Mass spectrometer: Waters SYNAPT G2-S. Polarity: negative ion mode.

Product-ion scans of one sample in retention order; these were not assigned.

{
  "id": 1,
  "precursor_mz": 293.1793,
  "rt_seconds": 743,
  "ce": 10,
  "peak_list": {"293.1767": 100,"119.0475": 97,"96.9598": 56,"277.2135": 43,"241.0487": 40,"124.9513": 39,"212.0946": 35,"267.0845": 26}
}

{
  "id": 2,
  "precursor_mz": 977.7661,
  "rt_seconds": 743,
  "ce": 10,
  "peak_list": {"810.8308": 100,"748.4962": 76,"888.7260": 64,"203.0928": 59,"455.9066": 41,"808.6528": 41,"674.6776": 39,"801.6462": 39,"937.6524": 34,"977.7609": 32,"810.8174": 30,"755.0737": 29,"749.7831": 25,"766.6251": 25,"961.6752": 20}
}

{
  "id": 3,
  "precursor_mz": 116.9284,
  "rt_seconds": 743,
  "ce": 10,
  "peak_list": {"100.9239": 100,"116.9286": 66}
}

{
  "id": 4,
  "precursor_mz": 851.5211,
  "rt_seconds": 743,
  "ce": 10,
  "peak_list": {"833.5181": 100,"851.5271": 88,"851.5090": 67,"640.7066": 43,"834.5027": 31,"836.5089": 28,"835.5340": 26,"652.5270": 24,"833.4974": 23,"776.5463": 16,"787.2373": 15,"687.6664": 13,"625.3483": 13}
}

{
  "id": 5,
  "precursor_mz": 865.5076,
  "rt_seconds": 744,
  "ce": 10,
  "peak_list": {"865.5031": 100,"462.4104": 13,"851.6168": 13,"328.2368": 12,"820.5754": 11,"716.6198": 9,"818.7854": 8,"191.1856": 6,"327.2454": 5,"822.6860": 4,"849.5860": 4}
}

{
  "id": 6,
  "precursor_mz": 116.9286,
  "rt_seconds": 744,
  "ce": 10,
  "peak_list": {"116.9280": 100,"99.9255": 62,"57.0380": 29,"101.9245": 23,"82.0656": 12,"94.8570": 11}
}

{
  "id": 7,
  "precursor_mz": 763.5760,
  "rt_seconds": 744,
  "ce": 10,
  "peak_list": {"718.5743": 100,"717.5682": 67,"719.5762": 59,"763.5718": 58,"627.5258": 56,"718.5927": 37,"720.5681": 20,"722.4783": 19,"717.5948": 18,"686.1389": 16,"675.8806": 15,"627.5491": 14,"466.8918": 14,"255.2309": 10,"628.5309": 8,"709.3857": 8,"755.9905": 8,"629.5419": 7,"697.5381": 7,"645.5330": 6}
}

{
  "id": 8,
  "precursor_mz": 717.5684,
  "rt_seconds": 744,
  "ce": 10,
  "peak_list": {"717.5608": 100,"445.2490": 64,"626.6675": 64,"701.4596": 62,"268.0988": 61,"629.5251": 54,"627.5284": 53,"627.5155": 41,"628.5448": 40,"673.6191": 40,"581.6333": 28,"629.8250": 27,"628.5243": 25,"372.2726": 24,"344.0559": 21}
}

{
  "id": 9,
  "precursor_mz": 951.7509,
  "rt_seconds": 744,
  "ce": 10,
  "peak_list": {"907.5543": 100,"756.1385": 81,"704.0745": 61,"575.3902": 58,"252.8904": 53,"159.0842": 35,"946.9431": 28,"489.2130": 26,"949.7165": 25}
}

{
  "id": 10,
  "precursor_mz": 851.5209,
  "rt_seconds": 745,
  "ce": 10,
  "peak_list": {"833.5082": 100,"834.5028": 57,"819.6707": 24,"835.5012": 23,"836.5574": 18,"639.7332": 16,"851.5337": 14,"322.2088": 11,"783.5820": 10,"731.6926": 8}
}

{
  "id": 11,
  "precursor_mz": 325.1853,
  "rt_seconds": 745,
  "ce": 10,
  "peak_list": {"325.1869": 100,"301.0995": 17,"298.1084": 11,"184.0179": 8,"183.0105": 7,"300.8020": 6,"146.9616": 4}
}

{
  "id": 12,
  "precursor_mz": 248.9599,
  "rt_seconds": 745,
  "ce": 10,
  "peak_list": {"181.0510": 100,"123.0815": 46,"195.0380": 35}
}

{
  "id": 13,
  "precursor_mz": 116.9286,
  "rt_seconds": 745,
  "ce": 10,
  "peak_list": {"99.9233": 100,"116.9291": 87}
}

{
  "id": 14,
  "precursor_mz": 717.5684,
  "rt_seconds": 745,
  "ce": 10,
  "peak_list": {"627.5242": 100,"628.5291": 92,"281.8347": 49,"645.5553": 36,"564.9324": 34,"674.5623": 26,"717.5668": 24,"354.8304": 23,"630.5253": 18,"380.1463": 17,"673.5765": 16,"265.1539": 12,"673.5624": 11}
}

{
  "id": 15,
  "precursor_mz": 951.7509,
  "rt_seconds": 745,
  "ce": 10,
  "peak_list": {"951.7410": 100,"951.7618": 28,"280.2321": 19,"281.2566": 13,"905.7556": 12,"748.7502": 11,"949.7192": 10,"327.2710": 7,"57.0188": 7,"800.2839": 7}
}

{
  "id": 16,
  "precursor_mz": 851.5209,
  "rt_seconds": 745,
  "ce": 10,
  "peak_list": {"851.5142": 100,"835.5129": 76,"157.1737": 47,"833.5229": 43,"836.5071": 36,"834.5186": 35,"851.5317": 32,"638.8489": 26,"835.4922": 26,"808.6766": 21,"806.1511": 15,"485.5410": 9,"668.6363": 8,"836.5253": 7}
}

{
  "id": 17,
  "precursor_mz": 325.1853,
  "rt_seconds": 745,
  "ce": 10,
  "peak_list": {"325.1846": 100,"183.0138": 42,"185.0067": 13,"132.0574": 11,"183.0227": 10,"280.2383": 8,"214.8669": 6,"215.8486": 5,"253.0988": 5}
}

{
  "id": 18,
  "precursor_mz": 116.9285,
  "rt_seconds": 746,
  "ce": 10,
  "peak_list": {"99.9244": 100,"116.9280": 92,"116.9321": 57,"58.9846": 31}
}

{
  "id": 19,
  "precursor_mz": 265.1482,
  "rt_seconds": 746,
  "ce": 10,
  "peak_list": {"265.1512": 100,"158.0481": 9}
}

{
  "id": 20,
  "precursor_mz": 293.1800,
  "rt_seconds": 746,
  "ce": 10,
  "peak_list": {"265.1244": 100,"96.9594": 92,"183.0110": 81,"279.0226": 51,"254.1014": 37,"73.0163": 32,"258.0193": 31,"269.0989": 16,"197.2311": 15}
}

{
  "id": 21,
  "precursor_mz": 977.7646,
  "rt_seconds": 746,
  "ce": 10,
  "peak_list": {"977.7792": 100,"977.7603": 67,"112.9836": 24,"933.3354": 24,"776.4915": 19,"628.5748": 15,"930.7404": 15,"931.6133": 14,"155.1069": 13,"932.7592": 12}
}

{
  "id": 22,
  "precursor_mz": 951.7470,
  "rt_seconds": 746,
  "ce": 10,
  "peak_list": {"951.7375": 100,"934.9440": 51,"779.1509": 49,"938.2095": 44,"255.2282": 40,"917.4530": 35,"935.4408": 29,"908.7206": 26,"868.6472": 21,"281.2345": 19,"867.7333": 19,"936.6643": 16}
}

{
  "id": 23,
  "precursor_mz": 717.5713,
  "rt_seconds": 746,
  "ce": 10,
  "peak_list": {"717.5699": 100,"628.5263": 32,"535.4600": 22,"627.5245": 21,"700.5580": 18,"498.9505": 14,"701.5362": 11,"542.4319": 10,"381.8303": 9}
}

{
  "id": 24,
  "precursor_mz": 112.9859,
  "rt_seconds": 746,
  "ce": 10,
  "peak_list": {"99.9272": 100}
}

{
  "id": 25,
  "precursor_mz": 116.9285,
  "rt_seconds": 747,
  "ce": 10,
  "peak_list": {"116.9271": 100,"99.9213": 42,"99.9253": 22}
}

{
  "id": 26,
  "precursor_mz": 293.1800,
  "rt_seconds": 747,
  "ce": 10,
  "peak_list": {"293.1769": 100,"96.9606": 91,"158.0361": 30,"144.0614": 22,"106.0410": 16,"156.8981": 13}
}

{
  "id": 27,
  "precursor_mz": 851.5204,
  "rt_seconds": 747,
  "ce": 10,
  "peak_list": {"833.5085": 100,"835.5082": 45,"834.5064": 45,"851.5165": 19,"630.4562": 15,"633.0439": 14,"833.5449": 14,"382.8490": 12,"437.2781": 12,"836.5202": 12,"548.2123": 10,"627.5219": 10,"783.8246": 9,"604.9356": 9,"677.1063": 8,"478.5080": 7}
}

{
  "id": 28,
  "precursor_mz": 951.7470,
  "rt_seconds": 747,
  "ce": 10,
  "peak_list": {"951.7488": 100,"940.9582": 54,"772.7556": 42,"627.2964": 33,"843.6738": 28,"737.9176": 18,"618.7316": 17,"473.3213": 15,"148.9792": 12,"281.2492": 12,"819.3258": 11,"189.7812": 10,"490.5555": 10,"233.1843": 9,"606.9320": 9}
}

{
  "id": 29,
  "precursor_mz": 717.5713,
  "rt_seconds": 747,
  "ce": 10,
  "peak_list": {"717.5785": 100,"627.5236": 68,"588.7394": 30,"253.2303": 24,"283.2524": 23,"264.0694": 21,"627.5579": 21,"407.2713": 16,"392.2061": 15,"436.1492": 15,"673.1174": 11,"673.3155": 11,"563.6855": 10,"498.4698": 10,"68.9974": 9,"440.9548": 9,"463.4382": 8,"628.5207": 8}
}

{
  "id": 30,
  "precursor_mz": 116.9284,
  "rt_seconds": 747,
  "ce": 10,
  "peak_list": {"116.9290": 100,"99.9254": 63,"72.9055": 34,"100.0085": 28,"93.9831": 27,"91.9295": 21,"75.9674": 18,"109.9585": 17,"100.9267": 12,"74.9471": 9,"97.9036": 9,"91.0716": 7}
}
